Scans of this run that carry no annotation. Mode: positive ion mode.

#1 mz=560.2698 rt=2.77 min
# Intense
145.049, 216.123, 346.149, 560.271
# Moderate
81.071, 84.082, 102.093, 123.117, 159.065, 217.130
# Faint
99.045, 115.040, 288.927, 347.158

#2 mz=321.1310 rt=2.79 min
# Intense
321.131
# Moderate
255.062
# Faint
76.890, 93.012, 95.115, 97.066, 102.093, 123.118, 202.108, 259.100, 314.934

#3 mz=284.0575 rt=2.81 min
# Intense
261.042
# Moderate
240.233, 262.045
# Faint
89.061, 123.118, 133.088, 187.008, 202.110, 225.025, 239.151, 243.035, 245.074, 261.017, 279.056

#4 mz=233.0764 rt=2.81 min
# Intense
233.076
# Moderate
99.987, 117.998
# Faint
84.961, 88.023, 101.061, 111.045, 113.965, 118.088, 136.009, 179.072, 188.970, 206.981, 229.997

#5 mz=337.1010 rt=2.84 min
# Intense
123.118, 149.073, 179.102, 213.903, 215.099, 252.284
# Moderate
81.951, 108.924, 126.914, 244.261

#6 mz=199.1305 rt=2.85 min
# Intense
128.951, 146.961, 199.130
# Moderate
88.969, 100.076, 106.993, 125.003, 125.963, 135.945, 140.047, 153.956, 158.003, 158.964, 176.975

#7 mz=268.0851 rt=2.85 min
# Intense
245.069, 263.080
# Moderate
227.059, 264.088
# Faint
81.071, 113.061, 138.092, 149.095, 189.046, 209.052, 228.064, 245.048, 246.076

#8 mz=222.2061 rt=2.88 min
# Intense
113.964, 141.961, 155.975, 159.969, 165.057, 177.957, 200.972
# Moderate
93.071, 119.049, 121.066, 137.965, 156.985, 163.041, 178.125

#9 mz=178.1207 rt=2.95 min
# Intense
178.123
# Moderate
91.056, 119.049
# Faint
88.023, 120.054, 136.070, 145.077, 147.046, 155.977, 161.062, 172.955, 174.987

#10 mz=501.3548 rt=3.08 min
# Intense
144.102, 200.164
# Moderate
102.092, 140.070, 201.170, 501.355
# Faint
89.061, 99.046, 103.096, 123.118, 145.106, 165.056, 197.207, 203.120

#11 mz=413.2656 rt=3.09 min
# Intense
413.265
# Moderate
89.061, 140.069, 301.145
# Faint
81.071, 117.008, 123.118, 133.087

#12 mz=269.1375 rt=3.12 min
# Intense
191.070
# Moderate
135.082, 156.012, 163.078, 192.076, 237.116, 269.141
# Faint
81.071, 113.061, 119.087, 123.082, 139.076, 228.234, 240.235

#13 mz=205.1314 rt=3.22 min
# Intense
178.121, 205.134
# Moderate
107.062, 113.965, 124.088, 147.083, 148.089, 165.116
# Faint
115.965, 116.054, 149.098, 161.015, 165.093, 189.094

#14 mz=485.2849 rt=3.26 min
# Intense
102.092
# Moderate
123.118, 140.070
# Faint
84.082, 90.978, 130.919, 137.097, 184.172, 186.191, 220.937, 233.247

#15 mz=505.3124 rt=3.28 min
# Intense
102.092, 505.312
# Moderate
123.118
# Faint
81.071, 103.096, 184.172, 200.166, 302.200, 458.320, 465.693, 473.285

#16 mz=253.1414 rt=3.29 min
# Intense
253.141
# Faint
76.901, 81.071, 83.087, 87.045, 90.978, 109.102, 117.999, 118.996, 121.102, 123.082, 139.077, 149.025, 235.134

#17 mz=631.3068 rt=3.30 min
# Intense
260.113
# Moderate
81.071, 107.087, 123.117, 125.098, 202.107, 203.059, 326.201, 373.198, 631.305
# Faint
84.082, 102.093, 261.119, 374.204

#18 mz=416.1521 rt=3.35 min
# Intense
213.037
# Moderate
369.151, 416.152
# Faint
87.045, 89.061, 140.059, 140.070, 214.042, 319.656, 401.116

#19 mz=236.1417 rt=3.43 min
# Intense
136.052, 142.123, 236.142
# Moderate
90.978, 138.049, 213.922
# Faint
95.087, 96.022, 123.118, 137.057, 177.057, 179.108, 183.914, 201.925

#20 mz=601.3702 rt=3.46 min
# Intense
102.092
# Moderate
123.119, 601.368
# Faint
81.071, 84.082, 104.040, 141.830, 145.051, 313.961, 488.085, 496.998

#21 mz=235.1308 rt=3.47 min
# Intense
99.987, 213.923, 235.130
# Moderate
90.978, 117.998, 118.088, 136.054, 142.125, 179.109, 206.981
# Faint
87.045, 135.082, 177.057, 188.972

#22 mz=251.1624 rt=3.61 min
# Intense
251.163
# Moderate
111.082
# Faint
93.071, 95.087, 109.103, 117.998, 123.082, 133.972, 135.975, 145.103, 175.114, 227.934, 233.156

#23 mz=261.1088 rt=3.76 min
# Intense
90.978, 133.066, 195.039, 257.064
# Moderate
109.066, 113.116, 125.003, 133.057, 149.025, 196.020, 210.001, 239.051, 240.011, 258.023

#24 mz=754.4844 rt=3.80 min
# Intense
102.092, 754.488
# Moderate
84.082, 123.118, 184.172, 202.110, 324.222, 371.218, 385.275
# Faint
81.071, 372.228, 438.994, 453.302, 555.071

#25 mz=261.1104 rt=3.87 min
# Intense
261.113
# Moderate
90.977, 149.025
# Faint
90.005, 116.054, 171.898, 214.218

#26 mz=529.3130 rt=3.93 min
# Intense
429.223, 529.313
# Moderate
89.061, 123.118, 220.084, 260.117, 382.229, 430.232
# Faint
84.046, 87.045, 140.069, 291.734, 342.196, 389.196

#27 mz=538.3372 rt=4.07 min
# Intense
338.233
# Moderate
123.117, 195.141, 339.237, 538.336
# Faint
81.071, 89.061, 145.959, 165.014, 191.875, 269.975, 298.207, 338.196, 364.254

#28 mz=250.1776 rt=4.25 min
# Intense
250.178
# Faint
107.087, 123.082, 133.971, 233.157

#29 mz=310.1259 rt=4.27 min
# Intense
123.118, 141.016, 263.125
# Moderate
81.071, 264.129, 310.126
# Faint
124.122, 137.098, 142.021, 155.132, 159.023, 215.086, 263.100, 265.108

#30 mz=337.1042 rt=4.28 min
# Intense
337.104
# Faint
147.875, 149.073, 160.822

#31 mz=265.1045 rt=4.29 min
# Intense
88.109, 93.071, 123.082, 128.955, 133.066, 147.119, 149.813, 161.097, 220.907, 225.199

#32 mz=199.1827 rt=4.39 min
# Intense
128.951, 146.961
# Moderate
83.087, 88.970, 95.051, 100.077, 109.053, 125.003, 125.963, 135.945, 140.049, 153.958, 158.964, 199.182

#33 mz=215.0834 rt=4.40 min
# Intense
159.020
# Moderate
80.949, 95.051, 157.028
# Faint
83.087, 84.961, 90.978, 95.087, 127.836, 160.026, 173.062, 179.144, 182.067, 204.934

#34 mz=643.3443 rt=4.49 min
# Intense
216.123
# Moderate
123.118, 159.067, 260.115, 429.228
# Faint
81.071, 84.082, 102.093, 199.904, 217.127

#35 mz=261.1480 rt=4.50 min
# Intense
261.151
# Moderate
90.977, 149.025

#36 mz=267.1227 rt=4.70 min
# Intense
107.051
# Moderate
83.051, 95.087, 101.061, 109.102, 221.193, 249.185
# Faint
81.071, 89.061, 107.087, 119.087, 121.102, 123.082, 133.066

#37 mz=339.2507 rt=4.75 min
# Intense
339.250
# Moderate
138.050, 165.091, 181.122
# Faint
107.050, 124.113, 125.117, 135.155, 139.054, 267.126, 305.214, 308.095

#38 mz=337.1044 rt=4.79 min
# Intense
136.052, 337.103
# Moderate
123.118, 124.112, 138.050, 242.143
# Faint
103.036, 125.117, 137.057, 149.072, 289.323

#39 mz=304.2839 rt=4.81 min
# Intense
90.978, 256.268, 287.200
# Moderate
95.087, 109.103, 111.045, 122.083, 228.210, 248.779, 259.209, 261.187, 288.206

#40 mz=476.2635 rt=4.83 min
# Intense
133.065
# Moderate
134.070, 297.133
# Faint
75.105, 123.082, 140.070, 151.077, 279.128, 290.019, 298.140

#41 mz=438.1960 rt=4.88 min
# Intense
438.196
# Faint
303.120, 304.122

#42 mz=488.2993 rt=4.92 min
# Intense
75.101, 119.087, 133.066
# Moderate
76.077, 123.118, 265.746, 305.263, 307.814

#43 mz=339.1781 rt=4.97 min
# Intense
227.052, 339.178
# Moderate
133.067
# Faint
96.863, 107.086, 119.087, 169.012, 209.044, 227.032, 228.058, 281.137, 295.194, 303.233, 305.214

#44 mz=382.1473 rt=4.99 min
# Intense
213.037
# Moderate
214.043, 335.146, 382.146
# Faint
121.064, 123.043, 123.118, 133.067, 137.059, 336.155

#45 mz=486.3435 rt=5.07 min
# Intense
186.131, 486.343
# Moderate
386.254
# Faint
84.082, 85.066, 102.093, 123.118, 133.066, 140.069, 184.172, 187.135, 226.166, 346.227, 387.262

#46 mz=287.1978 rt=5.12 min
# Intense
259.206, 287.200
# Moderate
90.978, 95.087, 109.103, 124.089, 127.076, 145.103, 166.100, 201.164, 260.210, 269.195, 271.210
# Faint
81.071

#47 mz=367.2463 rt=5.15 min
# Intense
321.239, 367.244
# Moderate
327.193
# Faint
95.087, 107.052, 109.102, 259.981, 265.324, 267.332, 285.741, 301.179, 309.154, 322.250

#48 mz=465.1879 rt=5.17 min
# Intense
465.187
# Faint
100.775, 191.554, 325.279, 442.157

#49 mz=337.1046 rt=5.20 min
# Intense
149.073, 303.236
# Moderate
81.071, 93.071, 95.087, 107.087, 109.103, 133.067, 135.118, 257.230, 277.755

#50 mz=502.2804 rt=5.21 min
# Intense
119.086
# Moderate
120.090, 440.161
# Faint
89.061, 109.029, 114.098, 123.118, 133.087, 135.082, 204.198, 238.856, 263.299, 438.728, 457.230

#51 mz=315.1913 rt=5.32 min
# Intense
315.191
# Moderate
149.060
# Faint
81.071, 95.087, 102.093, 105.035, 107.087, 109.103, 121.103, 123.118, 150.064, 153.092, 165.093, 231.141

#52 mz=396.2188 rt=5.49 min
# Intense
337.182, 355.193
# Moderate
335.166, 338.185, 356.196
# Faint
89.061, 119.087, 121.067, 189.008, 309.156, 333.151, 336.176, 337.144, 353.177

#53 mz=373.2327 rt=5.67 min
# Intense
90.976, 327.227
# Moderate
328.230, 373.233
# Faint
329.239

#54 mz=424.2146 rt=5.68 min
# Intense
337.182, 355.193
# Moderate
335.166, 338.185, 356.196
# Faint
89.061, 109.103, 149.025, 243.071, 333.157, 336.176, 339.187, 353.177, 378.210

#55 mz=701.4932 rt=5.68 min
# Intense
327.227, 373.232
# Moderate
89.060, 90.977, 328.230, 374.236
# Faint
87.045, 117.093, 133.086, 177.115, 184.076, 309.284, 327.190, 373.166

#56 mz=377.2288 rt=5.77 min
# Intense
156.138
# Moderate
100.076, 157.142
# Faint
89.061, 151.099, 337.188, 355.200

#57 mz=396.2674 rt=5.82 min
# Intense
111.081, 229.159, 379.263
# Moderate
109.103, 149.024, 230.163, 244.183, 283.138, 323.206, 333.179, 339.194, 351.191, 380.266, 381.250

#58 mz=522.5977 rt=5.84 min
# Intense
522.597
# Faint
85.102, 89.061, 97.102, 98.986, 133.088, 187.039, 211.098, 270.316, 283.268, 284.272, 313.279, 381.337, 495.843

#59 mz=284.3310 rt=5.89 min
# Intense
240.232
# Moderate
88.077, 95.087, 110.072, 116.973, 202.111, 233.900, 238.880, 241.239, 261.046, 261.894
# Faint
85.102, 103.076, 239.152

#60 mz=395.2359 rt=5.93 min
# Intense
395.236
# Moderate
189.008, 303.233, 331.183, 349.235, 381.212
# Faint
81.071, 95.087, 109.102, 112.088, 173.012, 349.199, 350.242, 379.318

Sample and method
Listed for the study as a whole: Homo sapiens, environmental samples
Acquired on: Orbitrap (Q-Exactive)
Preparation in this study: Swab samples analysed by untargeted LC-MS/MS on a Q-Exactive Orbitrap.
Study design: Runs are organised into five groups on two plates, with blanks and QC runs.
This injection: material: swab
Accession: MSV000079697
